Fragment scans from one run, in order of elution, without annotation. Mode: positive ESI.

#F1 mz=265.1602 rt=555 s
{"mz_values": [261.1778,213.0910,199.0761,195.0808,192.0926,178.0782,177.0692,167.0857,166.0773,165.0703,157.1018,152.0616,136.0454,135.0438,129.0675,123.0432,121.0268,109.0267,108.0517,107.0484,105.0707,103.0527],
 "intensity_values": [8,100,4,9,4,4,14,23,11,15,5,23,5,74,7,9,6,5,5,54,4,10]}

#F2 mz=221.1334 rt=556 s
{"mz_values": [210.1556,209.1535,183.1368,149.1322,139.0742,137.0953,127.0749,125.0952,125.0587,121.1004,121.0636,113.0589,111.0430,109.1005,109.0630,107.0847,107.0482,105.0681,97.0633,97.0275,95.0838,95.0482],
 "intensity_values": [4,100,9,4,4,5,6,4,14,5,8,35,93,7,5,17,4,7,18,9,10,7]}

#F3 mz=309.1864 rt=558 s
{"mz_values": [225.1851,163.0571,162.0463,161.0417,148.0331,147.0261,136.0279,135.0258,134.0179,131.0810,130.0769,129.0691,128.0609,123.0247,121.0097,119.0846,117.0699,115.0535,109.0095,105.0697,103.0532,97.0094],
 "intensity_values": [4,10,4,35,8,8,6,70,18,12,100,75,20,10,5,6,4,21,20,5,4,7]}

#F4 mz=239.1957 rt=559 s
{"mz_values": [237.1845,224.1724,223.1689,139.0748,135.0796,127.0741,125.0590,123.0796,121.0999,121.0638,113.0587,112.0471,111.0431,109.1004,109.0638,107.0842,107.0480,105.0689,97.0636,97.0270,95.0843,95.0479],
 "intensity_values": [17,12,78,8,5,11,20,6,13,10,49,8,100,13,9,18,5,10,16,9,25,9]}

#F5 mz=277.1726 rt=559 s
{"mz_values": [277.1762,274.1884,273.1844,243.1384,235.1114,221.0917,220.0878,219.0800,217.1214,205.1001,204.0932,203.0847,202.0762,192.0933,191.0856,131.0840,129.0685,117.0688,115.0542,111.0431,105.0674,95.0483],
 "intensity_values": [45,31,51,15,12,17,100,14,16,20,10,44,16,97,59,12,18,22,10,17,15,8]}

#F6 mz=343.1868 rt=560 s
{"mz_values": [339.2707,283.2807,282.2772,277.1715,257.1092,256.1031,221.0946,220.0892,200.2045,194.2050,177.0381,175.0976,143.1153,134.9554,128.0675,126.1260,121.1009,117.0672,109.1005,109.0728,100.0381,95.0839],
 "intensity_values": [10,12,100,7,11,11,6,7,6,7,7,8,6,8,15,10,8,8,8,7,6,9]}

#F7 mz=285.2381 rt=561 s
{"mz_values": [257.1535,231.1381,220.0881,193.0981,192.0895,169.1017,159.0802,157.1013,145.1007,143.0853,141.0695,131.0850,129.0689,125.0594,117.0692,115.0532,109.0647,107.0841,107.0477,105.0686,97.0633,95.0842],
 "intensity_values": [28,37,11,11,10,17,60,12,15,18,16,65,38,41,100,18,18,11,22,46,14,26]}

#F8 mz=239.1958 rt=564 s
{"mz_values": [237.1846,224.1723,223.1689,197.1535,139.0748,137.0955,135.0798,127.0745,125.0590,121.1003,121.0641,113.0587,112.0470,111.0430,109.1002,109.0636,107.0844,105.0688,97.0636,97.0271,95.0843,95.0478],
 "intensity_values": [20,13,91,7,7,6,5,9,18,10,8,44,6,100,10,7,16,7,16,7,21,6]}

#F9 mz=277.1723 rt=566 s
{"mz_values": [274.1903,273.1832,231.0782,221.0937,220.0882,217.1221,205.0999,204.0915,203.0847,202.0772,197.1526,193.0961,192.0929,191.0858,190.0782,129.0688,117.0681,115.0790,107.0486,105.0675,95.0834,95.0478],
 "intensity_values": [12,21,9,13,99,8,13,15,41,20,59,14,100,60,10,13,12,8,8,16,12,8]}

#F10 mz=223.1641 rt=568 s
{"mz_values": [210.1574,209.1531,183.1372,135.0787,127.0751,125.0961,125.0591,123.0790,121.0994,121.0645,113.0583,112.0469,111.0801,111.0431,109.1002,109.0634,107.0851,105.0676,97.0635,97.0275,95.0844,95.0481],
 "intensity_values": [12,88,11,6,9,7,15,6,7,6,33,10,6,100,11,7,21,6,17,8,15,6]}

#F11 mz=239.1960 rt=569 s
{"mz_values": [237.1847,224.1724,223.1689,197.1534,195.1378,139.0748,127.0747,125.0590,121.1004,121.0640,113.0587,112.0469,111.0430,109.1003,109.0637,107.0844,107.0481,105.0690,97.0635,97.0272,95.0843,95.0480],
 "intensity_values": [20,14,99,7,6,7,9,17,9,7,41,7,100,10,6,16,12,6,15,7,24,6]}

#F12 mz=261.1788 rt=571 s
{"mz_values": [259.1692,257.1545,217.1217,192.0924,167.0737,159.0812,155.0845,145.1018,143.0848,141.0681,139.0732,131.0842,129.0687,123.0424,117.0693,115.0538,113.0594,112.0439,111.0428,105.0692,97.0283,95.0471],
 "intensity_values": [100,9,52,10,26,24,22,19,23,10,11,34,52,12,45,17,20,11,46,53,11,12]}

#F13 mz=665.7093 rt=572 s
{"mz_values": [665.7133,662.3867,662.1837,309.1899,265.1645,243.1498,239.2002,221.1382,199.1250,190.1196,177.1119,168.1066,157.1217,155.0987,146.0933,144.0760,133.0852,124.0800,117.0900,115.0742,102.0663,99.0796],
 "intensity_values": [9,12,11,8,12,13,46,25,17,12,48,22,13,21,32,9,100,49,34,9,40,11]}

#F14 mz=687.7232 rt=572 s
{"mz_values": [685.3938,265.1634,243.1512,242.1750,240.2035,239.2005,232.1291,221.1378,199.1249,190.1195,177.1119,168.1069,166.0901,157.1226,155.0987,146.0927,144.0755,133.0851,124.0797,117.0901,102.0663,99.0791],
 "intensity_values": [12,13,13,11,13,70,11,32,19,13,67,23,11,11,23,38,11,100,52,43,38,14]}

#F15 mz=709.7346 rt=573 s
{"mz_values": [706.2065,265.1648,243.1506,240.2025,239.2007,221.1384,210.1162,199.1244,190.1188,188.1028,177.1126,168.1063,166.0896,157.1220,155.0983,146.0934,144.0759,133.0851,124.0801,117.0899,102.0665,99.0789],
 "intensity_values": [12,12,11,14,82,24,13,18,12,12,62,18,19,14,23,28,12,100,47,42,39,19]}

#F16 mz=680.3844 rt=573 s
{"mz_values": [265.1636,243.1511,240.2032,239.2001,221.1382,199.1248,190.1190,188.1019,177.1122,168.1072,166.0903,157.1213,155.0984,146.0931,144.0757,133.0853,131.0697,124.0801,117.0899,115.0745,102.0663,99.0788],
 "intensity_values": [15,15,14,55,33,18,11,10,69,20,16,10,22,46,11,100,11,44,37,11,39,13]}

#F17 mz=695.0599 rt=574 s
{"mz_values": [265.1649,243.1507,240.2035,239.2003,221.1377,212.1331,199.1248,190.1196,188.1029,177.1117,175.1329,168.1062,166.0898,155.0987,146.0926,144.0768,133.0854,131.0692,124.0799,117.0900,102.0659,99.0792],
 "intensity_values": [14,11,10,69,28,9,19,18,16,61,9,18,19,23,36,15,100,9,50,40,41,13]}

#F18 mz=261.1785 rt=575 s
{"mz_values": [259.1695,243.1362,218.1270,217.1221,192.0946,167.0725,159.0812,143.0848,137.0587,135.0252,131.0840,129.0694,127.0535,125.0602,123.0422,117.0692,115.0545,113.0588,111.0428,105.0685,95.0833,95.0484],
 "intensity_values": [100,7,10,37,7,10,30,23,9,8,32,20,7,7,7,21,13,20,33,26,22,9]}

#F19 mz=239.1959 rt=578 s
{"mz_values": [237.1848,224.1725,223.1690,197.1535,139.0746,137.0956,127.0747,125.0590,123.0796,121.1004,121.0640,113.0587,112.0469,111.0430,109.1001,109.0637,107.0845,105.0688,97.0636,97.0272,95.0843,95.0478],
 "intensity_values": [20,14,98,8,7,5,9,17,5,9,7,42,6,100,10,7,17,6,16,8,25,6]}

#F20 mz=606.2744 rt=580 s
{"mz_values": [606.2781,527.2166,327.0237,313.2633,312.2613,311.2582,309.0122,299.2569,291.0020,278.0187,239.2001,234.9769,177.1123,175.0959,173.0209,166.0910,155.0104,146.0924,133.0853,124.0794,117.0903,102.0665],
 "intensity_values": [6,4,4,4,20,100,8,5,6,4,9,12,8,4,6,4,15,8,34,22,11,35]}

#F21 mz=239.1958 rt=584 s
{"mz_values": [237.1849,224.1726,223.1691,197.1535,139.0748,137.0956,127.0747,125.0590,123.0798,121.1003,121.0641,113.0588,112.0470,111.0431,109.1003,109.0637,107.0845,105.0688,97.0636,97.0273,95.0844,95.0480],
 "intensity_values": [19,13,97,8,7,5,9,17,5,9,7,42,6,100,10,6,16,6,16,8,24,6]}

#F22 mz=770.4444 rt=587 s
{"mz_values": [770.4484,299.2566,240.2037,239.2003,221.1376,210.1167,188.1035,177.1122,168.1070,166.0887,157.1219,155.0983,146.0928,144.0763,133.0854,131.0694,124.0797,117.0901,115.0749,113.0586,102.0664,99.0792],
 "intensity_values": [9,11,22,100,8,7,18,29,11,26,18,12,17,23,94,10,36,29,11,8,42,20]}

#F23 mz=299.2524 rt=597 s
{"mz_values": [259.1682,239.2003,223.1674,169.1205,167.0865,157.0658,153.0905,141.0698,136.9297,135.0797,131.0845,129.0690,128.0615,118.0703,117.0691,115.0529,111.0432,109.1010,105.0683,99.0426,97.0269,95.0838],
 "intensity_values": [6,34,7,15,6,11,8,20,14,6,9,15,15,7,100,42,6,7,11,10,7,6]}

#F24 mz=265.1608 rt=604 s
{"mz_values": [212.1749,197.0928,192.0938,191.0851,177.9957,155.0835,153.0935,151.0770,147.1164,139.0379,124.0063,123.0801,123.0415,121.0654,115.0527,112.0445,111.0437,105.0691,98.9830,97.9701,95.0842,95.0468],
 "intensity_values": [6,5,16,6,6,5,12,7,10,6,5,5,15,7,8,7,79,16,100,5,15,13]}

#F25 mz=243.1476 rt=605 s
{"mz_values": [241.2066,240.2037,239.2002,237.1849,224.1726,223.1690,197.1534,127.0743,125.0589,113.0587,112.0468,111.0431,109.1000,107.0844,97.0636,95.0844],
 "intensity_values": [3,26,100,4,5,22,2,2,5,11,3,25,2,4,4,6]}

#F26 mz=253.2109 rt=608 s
{"mz_values": [251.2001,238.1897,237.1850,223.1697,139.0747,127.0744,125.0592,123.0794,119.0850,113.0587,111.0792,111.0431,109.1004,109.0641,107.0841,107.0480,105.0681,99.0428,97.0640,97.0272,95.0846,95.0476],
 "intensity_values": [24,14,68,27,15,12,13,10,9,30,10,100,10,15,16,15,13,26,20,14,24,7]}

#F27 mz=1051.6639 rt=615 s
{"mz_values": [608.3757,587.3988,586.3959,558.4017,487.3268,473.3136,467.2960,466.2916,448.2815,445.3215,374.2440,327.2802,326.2765,326.2439,325.2735,261.1595,216.0633,133.0847,124.0802],
 "intensity_values": [2,6,25,3,3,3,10,45,4,2,4,3,21,3,100,3,3,5,2]}

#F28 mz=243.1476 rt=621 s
{"mz_values": [241.2063,240.2038,239.2003,237.1852,224.1727,223.1690,197.1533,125.0590,121.1007,113.0587,112.0464,111.0429,109.1003,107.0844,97.0635,97.0273,95.0841,95.0481],
 "intensity_values": [4,24,100,4,5,21,3,5,2,10,3,23,3,4,3,3,5,2]}

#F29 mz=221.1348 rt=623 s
{"mz_values": [218.1045,217.0756,213.0791,192.0902,191.0864,189.0662,165.0692,165.0351,149.0004,148.9456,148.0891,125.0600,118.0651,118.0353,117.0818,111.0423,107.0478,105.0701,101.9488,100.1134,97.9879,97.0638],
 "intensity_values": [18,16,16,49,100,40,17,23,24,18,16,32,19,18,19,29,28,30,18,16,21,35]}

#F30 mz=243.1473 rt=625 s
{"mz_values": [241.2064,240.2035,239.2002,237.1851,224.1726,223.1689,197.1534,125.0591,121.1008,113.0590,112.0470,111.0432,109.1002,109.0638,107.0844,97.0637,95.0844],
 "intensity_values": [3,25,100,4,5,25,4,5,3,9,2,24,4,2,4,4,5]}

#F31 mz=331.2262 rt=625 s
{"mz_values": [329.2097,293.1550,285.1331,254.2195,253.2159,250.9944,237.1842,213.1579,208.0533,192.9596,185.1644,163.0883,146.0581,136.9298,129.0689,119.0834,111.0427,109.0995,107.0814,105.0694,98.0646,97.0994],
 "intensity_values": [6,5,5,12,100,4,5,4,5,5,7,5,6,18,6,16,5,7,10,6,4,7]}

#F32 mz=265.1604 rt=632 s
{"mz_values": [237.1834,225.1832,223.1693,211.1683,197.1517,195.1370,125.0941,125.0585,123.0789,121.0644,111.0438,109.1004,109.0643,107.0850,107.0486,105.0692,99.0434,98.9821,97.0639,97.0268,95.0843,95.0497],
 "intensity_values": [25,31,74,93,30,39,20,59,21,25,97,28,52,29,98,18,36,20,17,100,80,23]}

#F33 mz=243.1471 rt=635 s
{"mz_values": [241.2066,240.2035,239.2013,223.1688,197.1534,141.0669,139.0761,136.9295,126.0631,125.0581,121.1033,120.0792,117.0692,113.0583,112.0481,111.0431,109.1004,109.0633,107.0844,97.0642,97.0263,95.0844],
 "intensity_values": [5,23,100,18,16,3,3,3,3,4,4,6,3,11,4,24,5,3,8,6,4,7]}

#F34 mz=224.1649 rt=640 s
{"mz_values": [209.1487,204.0866,193.0947,177.0964,165.1094,151.1108,149.0671,145.9277,141.0818,139.0723,137.1316,135.8928,135.0767,128.0672,121.0632,120.0544,108.0443,107.0447,105.0353,103.0524,97.0626,97.0272],
 "intensity_values": [95,49,41,38,38,51,38,48,39,38,39,39,77,49,100,38,54,59,33,62,41,56]}

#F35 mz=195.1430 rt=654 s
{"mz_values": [169.1465,169.1306,164.1104,158.0845,156.0997,154.0724,150.0920,136.0475,135.0921,135.0435,134.0884,128.9574,123.0889,122.0590,120.0800,118.0625,116.9732,110.0960,107.0476,104.0493,98.0599,97.1002],
 "intensity_values": [18,19,42,13,14,29,19,13,20,27,14,13,17,16,14,18,13,28,29,20,100,14]}

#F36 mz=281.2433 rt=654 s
{"mz_values": [281.2471,235.1086,225.1847,221.0927,220.0880,211.1673,205.0996,204.0931,203.0846,202.0769,192.0928,191.0858,149.0234,136.9314,121.0636,121.0125,109.0998,109.0629,107.0841,99.0422,97.0289,95.0843],
 "intensity_values": [100,7,12,8,56,11,6,7,14,6,38,19,7,8,5,7,4,6,5,6,7,8]}

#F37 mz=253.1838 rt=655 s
{"mz_values": [251.2015,239.1916,237.1865,212.9968,211.1680,200.1514,192.0956,177.1720,139.0778,135.0440,122.0650,121.1001,119.0832,113.0567,112.0173,111.0423,109.1026,109.0622,107.0475,105.0688,97.0282,95.0838],
 "intensity_values": [13,15,57,12,20,50,13,12,14,23,12,24,13,16,11,100,20,11,33,24,15,52]}

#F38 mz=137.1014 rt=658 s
{"mz_values": [121.0893,121.0437,109.0916,109.0766],
 "intensity_values": [100,87,32,58]}

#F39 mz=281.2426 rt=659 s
{"mz_values": [235.1129,225.1866,221.0916,220.0881,219.0795,211.1699,205.1005,204.0941,203.0825,202.0768,193.0961,192.0932,191.0851,178.0780,119.0840,111.0431,109.1004,107.0844,99.0429,97.0631,97.0277,95.0842],
 "intensity_values": [8,30,21,100,16,11,25,9,16,22,16,82,58,8,8,24,13,10,9,9,18,17]}

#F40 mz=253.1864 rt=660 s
{"mz_values": [237.1833,193.0862,182.0860,166.1082,165.0669,149.1039,149.0585,136.9293,135.0803,131.0038,123.0810,118.9196,113.0575,112.0456,111.0785,111.0431,108.0538,107.0839,105.0691,102.9679,97.1026,97.0260],
 "intensity_values": [61,18,14,16,16,14,17,23,14,17,15,25,16,14,23,100,19,17,31,19,14,32]}

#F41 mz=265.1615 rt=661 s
{"mz_values": [252.2052,251.1989,219.0771,214.9951,192.0909,138.9629,136.9316,135.0806,125.0575,123.1152,123.0803,121.1001,119.0854,114.0637,113.0598,112.0524,111.0419,109.0633,107.0824,105.0681,95.0840,95.0501],
 "intensity_values": [16,100,13,13,18,17,14,33,36,14,16,15,13,12,54,13,100,34,14,17,27,21]}

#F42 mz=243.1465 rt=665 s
{"mz_values": [240.2021,239.2731,239.2001,238.1936,224.1771,223.1698,198.1582,197.1518,195.0475,154.0717,131.0847,120.0797,113.0586,111.0787,111.0429,109.0538,105.0424,103.0535,98.0590,97.0620,96.0946,95.0841],
 "intensity_values": [18,5,100,6,5,33,7,27,6,7,7,11,11,6,43,5,6,7,14,12,11,25]}

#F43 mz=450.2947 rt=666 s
{"mz_values": [403.2983,402.3045,346.0733,323.1736,311.2608,242.1746,239.8633,229.1169,221.1348,195.1367,177.1077,167.0831,148.0823,135.0410,133.0845,132.0791,124.0799,121.1007,121.0626,102.0660,101.0770,95.0812],
 "intensity_values": [18,20,18,14,20,26,14,16,16,21,35,15,14,16,100,15,41,13,15,34,18,14]}

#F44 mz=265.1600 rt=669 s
{"mz_values": [252.2050,251.1994,203.0808,192.0921,191.0849,190.0793,168.0665,167.0806,157.9833,139.0744,137.0617,126.9679,120.9953,115.0523,113.0938,113.0586,111.0429,107.0841,98.9824,97.0826,95.0835,95.0480],
 "intensity_values": [22,93,9,20,11,13,12,11,13,14,10,16,10,16,13,43,100,12,17,15,15,11]}

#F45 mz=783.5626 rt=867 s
{"mz_values": [415.2725,414.2688,413.2657,395.3021,394.3002,393.2970,301.1400,235.7923,232.1285,221.1371,210.1165,188.1030,177.1124,175.0337,166.0900,144.0760,133.0853,124.0807,117.0905,115.0746,102.0664,99.0790],
 "intensity_values": [2,14,47,3,22,100,4,2,3,2,3,5,7,3,7,8,13,4,8,2,4,4]}

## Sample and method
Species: Photorhabdus or Xenorhabdus
Acquired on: impact
Preparation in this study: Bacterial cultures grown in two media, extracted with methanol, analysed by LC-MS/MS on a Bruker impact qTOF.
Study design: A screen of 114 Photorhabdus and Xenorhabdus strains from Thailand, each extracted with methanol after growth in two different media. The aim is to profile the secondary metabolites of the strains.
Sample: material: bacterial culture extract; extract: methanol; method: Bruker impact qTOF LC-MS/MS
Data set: PhotoXeno Thai screen
Keywords: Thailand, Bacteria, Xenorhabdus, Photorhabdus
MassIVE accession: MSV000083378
